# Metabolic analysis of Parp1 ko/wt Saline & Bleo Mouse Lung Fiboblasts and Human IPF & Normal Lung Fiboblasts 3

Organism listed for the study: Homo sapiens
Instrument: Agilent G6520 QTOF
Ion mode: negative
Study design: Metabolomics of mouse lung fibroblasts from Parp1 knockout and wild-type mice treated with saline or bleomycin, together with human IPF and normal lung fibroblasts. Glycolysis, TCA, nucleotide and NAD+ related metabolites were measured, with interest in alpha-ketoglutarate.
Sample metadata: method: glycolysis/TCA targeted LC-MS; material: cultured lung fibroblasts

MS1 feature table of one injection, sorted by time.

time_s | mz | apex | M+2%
2061 | 287.907 | 5.9e2 | -
2061 | 225.081 | 5.0e2 | -
2061 | 469.944 | 4.8e2 | -
2062 | 248.039 | 1.3e3 | -
2062 | 257.928 | 5.0e2 | -
2064 | 341.002 | 5.2e2 | -
2065 | 183.004 | 6.9e2 | -
2065 | 195.031 | 5.3e2 | -
2066 | 293.177 | 6.7e2 | -
2068 | 325.016 | 7.6e2 | -
2069 | 209.934 | 8.0e2 | -
2069 | 347.008 | 5.4e2 | -
2069 | 259.921 | 5.4e2 | -
2069 | 151.052 | 5.1e2 | -
2071 | 113.020 | 5.0e2 | -
2072 | 234.921 | 7.8e2 | -
2072 | 198.956 | 4.7e2 | -
2073 | 195.903 | 6.5e2 | -
2074 | 417.076 | 8.9e2 | -
2074 | 249.973 | 5.6e2 | -
2074 | 250.145 | 5.2e2 | -
2074 | 1006.980 | 4.8e2 | -
2076 | 250.035 | 4.9e2 | -
2077 | 314.910 | 5.9e2 | -
2077 | 196.902 | 5.4e2 | -
2077 | 135.892 | 4.9e2 | -
2078 | 174.988 | 6.6e2 | -
2079 | 606.000 | 1.1e3 | -
2079 | 984.995 | 4.9e2 | -
2081 | 234.002 | 7.7e2 | -
2081 | 423.092 | 5.2e2 | -
2082 | 279.234 | 5.5e2 | -
2082 | 271.160 | 4.8e2 | -
2083 | 269.245 | 7.8e2 | -
2083 | 150.932 | 6.2e2 | -
2083 | 339.032 | 5.3e2 | -
2085 | 755.987 | 9.9e2 | -
2085 | 1007.998 | 9.7e2 | -
2085 | 209.071 | 7.6e2 | -
2086 | 330.918 | 1.1e3 | -
2086 | 262.061 | 6.1e2 | -
2086 | 593.978 | 5.1e2 | -
2086 | 332.913 | 4.8e2 | -
2087 | 150.936 | 5.0e2 | -
2087 | 989.014 | 5.0e2 | -
2088 | 183.003 | 6.4e2 | -
2089 | 253.214 | 8.5e2 | -
2091 | 357.926 | 6.5e2 | -
2091 | 469.944 | 5.4e2 | -
2091 | 1034.990 | 4.8e2 | -
2092 | 195.903 | 5.3e2 | -
2092 | 286.100 | 5.1e2 | -
2093 | 185.153 | 5.3e2 | -
